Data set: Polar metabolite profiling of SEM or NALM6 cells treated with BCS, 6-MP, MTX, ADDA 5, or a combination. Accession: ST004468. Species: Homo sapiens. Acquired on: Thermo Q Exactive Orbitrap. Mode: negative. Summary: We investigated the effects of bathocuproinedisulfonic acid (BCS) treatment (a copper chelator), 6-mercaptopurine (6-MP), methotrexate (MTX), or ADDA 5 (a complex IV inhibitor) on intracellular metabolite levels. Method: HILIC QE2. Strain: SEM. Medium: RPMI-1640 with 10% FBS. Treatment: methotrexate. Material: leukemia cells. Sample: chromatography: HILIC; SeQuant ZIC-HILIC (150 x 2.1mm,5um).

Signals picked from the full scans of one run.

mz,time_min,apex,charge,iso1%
362.042,8.84,2.2e5,-,-
353.071,8.86,5.1e5,1,10
422.144,8.86,4.2e5,-,-
562.954,8.86,3.6e5,-,-
357.068,8.86,3.1e5,-,-
355.034,8.86,2.8e5,-,-
125.026,8.87,1.7e6,1,7
155.036,8.87,7.4e5,-,-
143.036,8.87,6.2e5,-,-
197.023,8.87,5.0e5,-,-
318.096,8.87,5.0e5,-,-
284.041,8.87,4.2e5,-,-
170.095,8.87,3.3e5,-,-
295.067,8.87,3.0e5,-,-
252.034,8.87,3.0e5,-,-
159.031,8.87,3.0e5,-,-
246.062,8.87,2.7e5,-,-
331.088,8.87,2.3e5,-,-
137.026,8.87,2.3e5,-,-
407.084,8.87,2.2e5,-,-
451.091,8.87,2.2e5,-,-
337.059,8.88,1.9e6,-,-
426.938,8.88,1.7e6,-,-
364.992,8.88,1.4e6,-,-
260.993,8.88,1.1e6,-,-
229.987,8.88,9.1e5,-,-
276.988,8.88,9.1e5,-,-
353.054,8.88,8.5e5,1,14
308.068,8.88,7.3e5,-,-
586.994,8.88,4.9e5,-,-
469.101,8.88,3.8e5,1,19
275.980,8.88,3.3e5,-,-
290.100,8.88,2.9e5,-,-
380.065,8.88,2.8e5,-,-
352.058,8.88,2.4e5,-,-
75.009,8.89,1.1e6,-,-
280.029,8.89,6.4e5,1,14
154.064,8.89,5.4e5,-,-
294.083,8.89,5.2e5,-,-
287.041,8.89,4.9e5,-,-
251.078,8.89,4.3e5,-,-
402.116,8.89,2.6e5,-,-
335.082,8.91,2.0e5,-,-
291.073,8.91,1.4e6,-,-
170.019,8.91,4.1e5,-,-
187.023,8.91,3.8e5,-,-
123.010,8.91,3.6e5,-,-
229.084,8.91,3.1e5,-,-
382.068,8.91,3.1e5,-,-
165.068,8.91,2.9e5,-,-
98.025,8.91,2.5e5,-,-
116.984,8.91,2.1e5,-,-
439.091,8.94,1.3e6,-,-
163.075,8.94,8.4e5,-,-
377.054,8.94,4.4e5,-,-
229.036,8.94,2.5e5,-,-
167.000,8.94,2.1e5,-,-
247.046,8.96,1.1e6,1,12
361.101,8.96,3.8e5,-,-
151.005,8.96,2.3e6,1,7
334.078,8.96,1.6e6,-,-
383.064,8.96,1.4e6,1,16
212.076,8.96,1.1e6,-,-
135.058,8.96,3.6e5,-,-
438.095,8.96,3.4e5,-,-
382.081,8.96,3.1e5,-,-
91.022,8.96,2.7e5,-,-
193.036,8.96,2.6e5,-,-
143.109,8.96,2.5e5,-,-
401.058,8.96,2.3e5,-,-
332.111,8.96,2.2e5,-,-
266.060,8.98,6.9e5,-,-
168.014,8.99,2.3e6,-,-
255.993,8.99,3.7e5,-,-
110.026,8.99,3.4e5,-,-
138.987,8.99,3.3e5,-,-
92.048,8.99,2.9e5,-,-
229.987,8.99,2.9e5,-,-
440.094,8.99,2.9e5,1,24
325.998,8.99,2.6e5,-,-
171.042,8.99,2.6e5,-,-
259.977,8.99,2.4e5,-,-
396.971,8.99,2.2e5,-,-
138.016,8.99,2.0e5,-,-
428.095,9.01,9.1e5,-,-
307.048,9.01,6.9e5,-,-
419.065,9.01,4.6e5,1,15
436.082,9.01,4.0e5,-,-
169.063,9.01,1.4e6,-,-
563.950,9.01,1.2e6,1,28
133.042,9.01,1.1e6,-,-
168.055,9.01,5.7e5,-,-
321.081,9.01,5.2e5,-,-
121.031,9.01,3.9e5,-,-
387.105,9.01,3.0e5,-,-
172.026,9.01,2.8e5,-,-
377.073,9.01,2.4e5,-,-
465.070,9.01,2.3e5,-,-
435.079,9.04,2.4e6,-,-
335.063,9.04,1.5e6,-,-
271.057,9.04,7.5e5,1,12
88.988,9.04,5.2e5,-,-
320.965,9.04,4.1e5,-,-
377.085,9.04,3.4e5,-,-
454.057,9.06,3.1e5,-,-
346.057,9.06,8.2e5,1,13
168.044,9.06,5.4e5,-,-
409.044,9.06,5.4e5,-,-
383.986,9.06,4.3e5,1,15
102.020,9.06,3.7e5,-,-
274.972,9.06,2.5e5,-,-
199.073,9.09,3.7e5,-,-
164.058,9.09,2.8e5,-,-
333.028,9.09,2.0e5,-,-
662.104,9.11,1.7e6,1,25
540.054,9.11,1.6e6,1,16
426.938,9.11,2.7e6,-,-
349.059,9.11,1.7e6,1,13
110.993,9.11,1.6e6,-,-
89.024,9.11,1.3e6,-,-
124.000,9.11,1.1e6,-,-
155.994,9.11,1.0e6,-,-
149.037,9.11,9.4e5,-,-
391.033,9.11,8.9e5,1,11
363.038,9.11,8.5e5,-,-
137.037,9.11,6.3e5,-,-
275.013,9.11,6.3e5,-,-
319.048,9.11,5.1e5,-,-
317.033,9.11,4.4e5,-,-
347.043,9.11,4.3e5,-,-
381.049,9.11,3.4e5,-,-
408.060,9.11,3.2e5,-,-
332.063,9.11,2.7e5,-,-
106.997,9.11,2.6e5,-,-
136.042,9.11,2.4e5,-,-
86.025,9.11,2.2e5,-,-
277.944,9.11,2.2e5,-,-
167.006,9.11,2.1e5,-,-
293.176,9.11,2.0e5,-,-
361.023,9.11,2.0e5,-,-
449.075,9.13,3.2e5,1,13
374.042,9.13,1.8e6,-,-
121.042,9.13,6.1e5,-,-
363.057,9.13,5.2e5,-,-
201.022,9.13,4.4e5,-,-
157.125,9.13,4.2e5,-,-
76.970,9.13,3.9e5,-,-
390.049,9.13,3.4e5,-,-
429.049,9.13,2.7e5,-,-
280.068,9.13,2.5e5,-,-
333.047,9.13,2.3e5,-,-
165.021,9.13,2.2e5,-,-
461.075,9.13,2.2e5,-,-
448.078,9.13,2.2e5,-,-
144.032,9.13,2.2e5,-,-
151.053,9.16,1.8e6,-,-
199.037,9.16,1.3e6,-,-
261.062,9.16,8.8e5,1,17
201.041,9.16,8.0e5,-,-
387.038,9.16,7.1e5,1,28
379.052,9.16,6.4e5,1,23
247.094,9.16,4.9e5,-,-
364.052,9.16,4.8e5,-,-
171.031,9.16,4.8e5,-,-
123.058,9.16,4.7e5,-,-
233.031,9.16,3.8e5,-,-
477.070,9.16,3.8e5,-,-
386.066,9.16,3.7e5,-,-
264.073,9.16,3.6e5,-,-
369.057,9.16,3.6e5,-,-
349.043,9.16,2.8e5,-,-
256.047,9.16,2.7e5,-,-
290.052,9.16,2.2e5,-,-
447.060,9.16,2.2e5,-,-
410.084,9.16,2.2e5,-,-
339.057,9.18,5.3e5,-,-
838.139,9.18,2.8e6,1,27
300.040,9.18,1.2e6,1,3
369.004,9.18,8.2e5,1,8
334.090,9.18,3.8e5,-,-
405.068,9.18,3.1e5,-,-
131.000,9.18,3.1e5,-,-
341.073,9.18,2.5e5,-,-
332.063,9.18,2.3e5,-,-
127.053,9.21,1.9e6,-,-
230.067,9.21,1.1e6,1,3
80.965,9.21,9.9e5,-,-
72.993,9.21,8.7e5,-,-
203.021,9.21,8.7e5,-,-
365.036,9.21,4.1e5,-,-
337.042,9.21,3.7e5,-,-
359.060,9.21,3.6e5,-,-
259.046,9.21,3.6e5,-,-
393.079,9.21,3.4e5,-,-
351.079,9.21,3.1e5,-,-
359.073,9.21,2.7e5,-,-
292.087,9.21,2.6e5,-,-
565.945,9.21,2.4e5,-,-
217.047,9.23,2.4e6,-,-
373.059,9.23,4.6e5,-,-
456.025,9.23,3.5e5,-,-
233.031,9.23,3.4e5,-,-
390.017,9.23,3.2e5,-,-
351.093,9.23,3.2e5,-,-
117.009,9.26,1.2e6,-,-
73.029,9.26,1.2e6,-,-
131.036,9.26,1.1e6,-,-
393.014,9.26,6.5e5,-,-
126.021,9.26,5.5e5,-,-
266.088,9.26,4.4e5,-,-
386.065,9.26,4.4e5,-,-
495.111,9.26,4.2e5,-,-
333.068,9.26,4.1e5,-,-
366.068,9.26,3.9e5,-,-
319.048,9.26,3.8e5,-,-
607.939,9.28,1.9e6,1,33
86.001,9.28,2.9e6,-,-
231.063,9.28,2.1e6,1,3
406.009,9.28,2.1e6,-,-
375.003,9.28,1.5e6,-,-
170.011,9.28,1.5e6,-,-
146.067,9.28,1.1e6,-,-
303.466,9.28,5.7e5,-,-
397.111,9.28,5.1e5,-,-
310.079,9.28,4.8e5,-,-
259.985,9.28,4.6e5,-,-
349.042,9.28,4.1e5,-,-
335.079,9.28,3.6e5,-,-
366.970,9.28,3.5e5,-,-
350.074,9.28,3.5e5,-,-
157.015,9.31,1.7e6,-,-
353.993,9.31,1.6e6,1,22
175.315,9.31,7.7e5,-,-
389.013,9.33,9.3e5,-,-
253.003,9.33,8.0e5,-,-
262.057,9.33,4.7e5,-,-
275.013,9.33,4.2e5,-,-
445.075,9.33,3.1e5,-,-
234.992,9.35,6.7e5,-,-
437.020,9.35,5.1e5,-,-
256.237,9.35,4.4e5,-,-
535.074,9.35,4.2e5,1,6
361.100,9.38,6.3e5,-,-
115.038,9.38,5.5e5,-,-
240.063,9.38,4.5e5,-,-
337.041,9.38,4.1e5,-,-
112.990,9.40,1.6e6,-,-
348.058,9.40,1.5e6,-,-
131.048,9.40,1.4e6,-,-
409.100,9.40,1.3e6,1,35
175.967,9.40,1.0e6,-,-
272.089,9.40,9.0e5,-,-
549.059,9.40,5.6e5,-,-
432.061,9.40,4.8e5,-,-
247.094,9.40,4.0e5,-,-
342.059,9.40,3.6e5,1,7
373.029,9.43,4.9e5,-,-
374.054,9.43,4.4e5,-,-
392.065,9.43,3.9e5,-,-
423.079,9.43,3.8e5,-,-
557.136,9.43,2.7e5,-,-
290.991,9.45,1.4e6,-,-
176.091,9.45,8.8e5,-,-
263.041,9.45,5.4e5,-,-
330.047,9.45,4.5e5,-,-
472.056,9.45,4.3e5,-,-
276.988,9.45,3.9e5,-,-
432.079,9.45,3.7e5,-,-
513.121,9.45,3.0e5,1,11
337.089,9.48,2.4e6,1,16
135.058,9.48,1.4e6,-,-
345.058,9.48,1.1e6,-,-
174.994,9.48,8.1e5,-,-
496.095,9.48,7.6e5,-,-
332.076,9.48,5.5e5,-,-
391.089,9.48,4.9e5,-,-
403.100,9.48,4.2e5,-,-
377.085,9.48,3.8e5,-,-
407.013,9.48,3.6e5,-,-
314.052,9.48,3.5e5,-,-
222.044,9.48,3.3e5,-,-
304.069,9.48,3.0e5,-,-
504.083,9.48,2.9e5,-,-
387.068,9.48,2.7e5,-,-
467.117,9.48,2.6e5,-,-
433.065,9.48,2.6e5,-,-
242.068,9.50,1.0e6,1,4
213.982,9.50,7.4e5,-,-
231.052,9.50,7.3e5,-,-
201.041,9.50,6.1e5,-,-
293.052,9.50,6.0e5,-,-
291.072,9.50,5.6e5,-,-
450.090,9.50,4.3e5,-,-
224.044,9.50,3.7e5,-,-
321.094,9.50,2.2e5,-,-
254.992,9.52,2.0e6,1,14
255.063,9.52,1.6e6,1,15
219.052,9.52,7.9e5,-,-
141.021,9.52,6.7e5,-,-
153.068,9.52,6.6e5,-,-
170.011,9.52,6.3e5,-,-
489.070,9.52,5.3e5,-,-
262.057,9.52,4.9e5,-,-
183.078,9.52,4.8e5,-,-
72.993,9.52,3.8e5,-,-
394.053,9.52,3.6e5,1,18
477.070,9.52,3.4e5,-,-
490.084,9.52,3.1e5,-,-
243.063,9.52,2.7e5,-,-
476.071,9.52,2.6e5,-,-
361.023,9.52,2.5e5,-,-
365.036,9.52,2.4e5,-,-
389.034,9.52,2.3e5,-,-
290.052,9.52,2.2e5,-,-
503.080,9.52,2.2e5,-,-
288.084,9.54,2.5e5,-,-
321.047,9.55,1.8e6,-,-
229.977,9.55,1.2e6,-,-
461.075,9.55,7.0e5,1,11
229.047,9.55,5.8e5,-,-
201.022,9.55,5.0e5,-,-
259.046,9.55,4.9e5,-,-
392.052,9.55,3.8e5,-,-
360.094,9.55,3.7e5,-,-
468.101,9.55,3.6e5,1,15
431.095,9.55,3.6e5,-,-
315.013,9.55,3.3e5,-,-
278.053,9.55,3.0e5,-,-
227.068,9.55,2.8e5,-,-
465.071,9.55,2.4e5,-,-
505.065,9.55,2.3e5,-,-
385.089,9.55,2.3e5,-,-
317.063,9.55,2.2e5,-,-
534.959,9.55,2.1e5,-,-
518.075,9.55,2.1e5,-,-
393.049,9.57,1.7e6,-,-
292.068,9.57,1.5e6,1,14
175.010,9.57,1.4e6,-,-
73.029,9.57,4.4e5,-,-
327.035,9.57,4.0e5,-,-
379.089,9.57,3.5e5,-,-
362.110,9.57,3.5e5,-,-
324.066,9.57,3.3e5,-,-
222.044,9.57,3.1e5,-,-
392.065,9.57,3.0e5,-,-
535.028,9.57,2.2e5,1,16
329.053,9.57,2.0e5,-,-
368.056,9.59,1.5e6,1,32
338.074,9.59,6.8e5,-,-
389.084,9.60,5.4e5,-,-
146.041,9.60,5.3e5,-,-
153.021,9.60,4.5e5,-,-
228.052,9.60,2.9e5,-,-
161.047,9.60,2.6e5,-,-
545.138,9.60,2.5e5,1,13
322.050,9.60,2.4e5,-,-
248.042,9.60,2.4e5,-,-
321.083,9.60,2.0e5,-,-
507.081,9.60,2.0e5,-,-
94.981,9.62,2.7e6,-,-
247.046,9.62,1.6e6,-,-
249.062,9.62,1.6e6,1,9
573.032,9.62,1.0e6,1,27
319.079,9.62,1.0e6,-,-
190.037,9.62,9.0e5,-,-
386.066,9.62,5.7e5,-,-
161.010,9.62,5.5e5,-,-
332.063,9.62,4.6e5,-,-
139.005,9.62,3.9e5,-,-
130.016,9.62,3.9e5,-,-
259.057,9.62,3.3e5,-,-
186.042,9.62,3.3e5,-,-
347.044,9.62,3.0e5,-,-
165.021,9.62,2.9e5,-,-
206.031,9.62,2.6e5,-,-
138.987,9.62,2.2e5,-,-
534.124,9.65,1.2e6,1,33
125.026,9.65,5.3e5,-,-
344.061,9.65,5.1e5,-,-
155.001,9.65,3.5e5,-,-
407.084,9.65,2.5e5,-,-
408.060,9.65,2.3e5,-,-
295.068,9.65,2.3e5,-,-
152.061,9.67,1.6e6,-,-
104.036,9.67,8.0e5,-,-
550.118,9.67,5.8e5,-,-
374.085,9.67,5.0e5,-,-
405.068,9.67,4.5e5,1,23
317.033,9.67,4.4e5,-,-
208.047,9.67,3.2e5,-,-
118.016,9.67,2.8e5,-,-
505.145,9.67,2.8e5,-,-
311.015,9.67,2.8e5,-,-
293.176,9.67,2.3e5,-,-
123.010,9.67,2.2e5,-,-
315.082,9.69,3.9e5,-,-
168.029,9.69,9.3e5,-,-
74.025,9.69,7.8e5,-,-
310.023,9.69,7.6e5,-,-
329.112,9.69,6.8e5,-,-
